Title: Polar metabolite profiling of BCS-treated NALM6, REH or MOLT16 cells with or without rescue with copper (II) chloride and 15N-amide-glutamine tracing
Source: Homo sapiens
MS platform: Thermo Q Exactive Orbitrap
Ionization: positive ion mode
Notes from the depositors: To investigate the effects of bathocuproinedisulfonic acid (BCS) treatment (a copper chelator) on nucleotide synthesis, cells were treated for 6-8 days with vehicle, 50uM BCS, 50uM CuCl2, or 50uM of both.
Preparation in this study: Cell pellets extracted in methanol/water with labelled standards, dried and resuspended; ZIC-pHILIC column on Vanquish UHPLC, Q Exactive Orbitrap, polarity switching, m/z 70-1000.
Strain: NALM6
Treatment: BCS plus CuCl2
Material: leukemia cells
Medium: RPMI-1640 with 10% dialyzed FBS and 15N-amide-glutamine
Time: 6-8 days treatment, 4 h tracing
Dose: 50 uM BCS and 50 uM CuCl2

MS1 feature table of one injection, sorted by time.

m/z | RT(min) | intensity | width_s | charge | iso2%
168.077 | 7.84 | 2.6e5 | 27 | - | -
129.066 | 7.84 | 2.6e5 | 15 | - | -
144.077 | 7.84 | 2.4e5 | 10 | - | -
114.103 | 7.84 | 2.4e5 | 10 | - | -
156.113 | 7.84 | 2.4e5 | 6 | - | -
158.093 | 7.84 | 2.3e5 | 13 | - | -
195.088 | 7.84 | 2.3e5 | 18 | - | -
295.048 | 7.84 | 2.3e5 | 18 | - | -
183.124 | 7.84 | 2.3e5 | 13 | - | -
218.103 | 7.84 | 2.3e5 | 13 | - | -
183.088 | 7.84 | 2.2e5 | 13 | - | -
142.061 | 7.84 | 2.1e5 | 16 | - | -
255.043 | 7.84 | 2.1e5 | 7 | - | -
109.076 | 7.84 | 2.1e5 | 7 | - | -
157.109 | 7.84 | 2.1e5 | 12 | - | -
99.075 | 7.84 | 2.1e5 | 13 | - | -
85.040 | 7.84 | 2.0e5 | 12 | - | -
75.055 | 7.84 | 1.9e5 | 9 | - | -
217.045 | 7.84 | 1.9e5 | 16 | - | -
185.103 | 7.84 | 1.8e5 | 13 | - | -
196.108 | 7.84 | 1.8e5 | 19 | - | -
150.058 | 7.84 | 1.7e5 | 7 | - | -
186.088 | 7.84 | 1.7e5 | 16 | - | -
172.108 | 7.84 | 1.7e5 | 16 | - | -
233.114 | 7.84 | 1.7e5 | 13 | - | -
200.103 | 7.84 | 1.7e5 | 15 | - | -
215.103 | 7.84 | 1.7e5 | 18 | - | -
171.088 | 7.84 | 1.6e5 | 15 | - | -
146.093 | 7.84 | 1.6e5 | 19 | - | -
248.113 | 7.84 | 1.6e5 | 15 | - | -
204.124 | 7.84 | 1.6e5 | 25 | - | -
192.124 | 7.84 | 1.6e5 | 22 | - | -
221.103 | 7.84 | 1.6e5 | 25 | - | -
180.113 | 7.84 | 1.6e5 | 15 | - | -
270.053 | 7.84 | 1.6e5 | 15 | - | -
130.061 | 7.84 | 1.5e5 | 15 | - | -
224.114 | 7.84 | 1.5e5 | 25 | - | -
212.114 | 7.84 | 1.4e5 | 12 | - | -
222.135 | 7.84 | 1.4e5 | 24 | - | -
238.129 | 7.84 | 1.4e5 | 25 | - | -
214.109 | 7.84 | 1.4e5 | 9 | - | -
259.129 | 7.84 | 1.3e5 | 24 | - | -
227.114 | 7.84 | 1.3e5 | 16 | - | -
246.134 | 7.84 | 1.3e5 | 9 | - | -
198.088 | 7.84 | 1.2e5 | 22 | - | -
212.103 | 7.84 | 1.2e5 | 27 | - | -
235.130 | 7.84 | 1.2e5 | 13 | - | -
210.099 | 7.84 | 1.2e5 | 21 | - | -
182.104 | 7.84 | 1.2e5 | 19 | - | -
208.108 | 7.84 | 1.2e5 | 9 | - | -
199.119 | 7.84 | 1.1e5 | 25 | - | -
248.095 | 7.84 | 1.1e5 | 18 | - | -
201.099 | 7.84 | 1.1e5 | 21 | - | -
207.088 | 7.84 | 1.1e5 | 25 | - | -
226.130 | 7.84 | 1.1e5 | 9 | - | -
180.077 | 7.84 | 1.1e5 | 30 | - | -
275.124 | 7.84 | 1.1e5 | 12 | - | -
169.097 | 7.84 | 1.1e5 | 19 | - | -
153.102 | 7.84 | 1.0e5 | 12 | - | -
169.072 | 7.84 | 1.0e5 | 9 | - | -
230.103 | 7.84 | 9.4e4 | 18 | - | -
172.072 | 7.84 | 9.1e4 | 33 | - | -
263.124 | 7.84 | 8.9e4 | 13 | - | -
239.113 | 7.84 | 8.8e4 | 10 | - | -
294.053 | 7.84 | 8.6e4 | 18 | - | -
240.109 | 7.84 | 8.1e4 | 13 | - | -
176.114 | 7.84 | 7.8e4 | 12 | - | -
145.061 | 7.84 | 7.7e4 | 15 | - | -
251.124 | 7.84 | 7.6e4 | 15 | - | -
262.129 | 7.84 | 7.5e4 | 15 | - | -
390.020 | 7.84 | 7.5e4 | 9 | - | -
244.092 | 7.84 | 7.5e4 | 9 | - | -
246.097 | 7.84 | 7.1e4 | 25 | - | -
225.072 | 7.87 | 4.3e5 | 18 | - | -
278.086 | 7.89 | 6.1e5 | 28 | 1 | -
156.029 | 7.89 | 5.9e5 | 28 | - | -
307.065 | 7.89 | 5.0e5 | 24 | 1 | -
318.078 | 7.89 | 2.0e5 | 28 | - | -
317.096 | 7.89 | 1.3e5 | 37 | - | -
290.086 | 7.89 | 1.2e5 | 28 | - | -
302.242 | 7.89 | 8.5e4 | 22 | - | -
209.049 | 7.89 | 8.2e4 | 39 | - | -
274.102 | 7.92 | 6.7e5 | 19 | 1 | -
229.081 | 7.92 | 4.8e5 | 19 | 1 | -
230.113 | 7.92 | 1.6e5 | 16 | - | -
183.077 | 7.92 | 1.1e5 | 16 | - | -
329.046 | 7.92 | 1.1e5 | 16 | - | -
212.056 | 7.92 | 9.5e4 | 36 | - | -
319.112 | 7.92 | 8.9e4 | 22 | - | -
142.123 | 7.92 | 6.9e4 | 40 | - | -
128.118 | 7.94 | 5.5e5 | 10 | - | -
166.053 | 7.97 | 4.9e5 | 6 | - | -
359.107 | 7.99 | 2.2e5 | 18 | - | -
327.102 | 8.04 | 2.9e5 | 21 | - | -
270.102 | 8.04 | 6.6e4 | 21 | - | -
232.081 | 8.07 | 6.7e5 | 25 | - | -
147.029 | 8.07 | 6.7e5 | 10 | - | -
173.092 | 8.07 | 6.0e5 | 21 | - | -
219.097 | 8.07 | 3.8e5 | 21 | - | -
236.076 | 8.07 | 3.7e5 | 16 | - | -
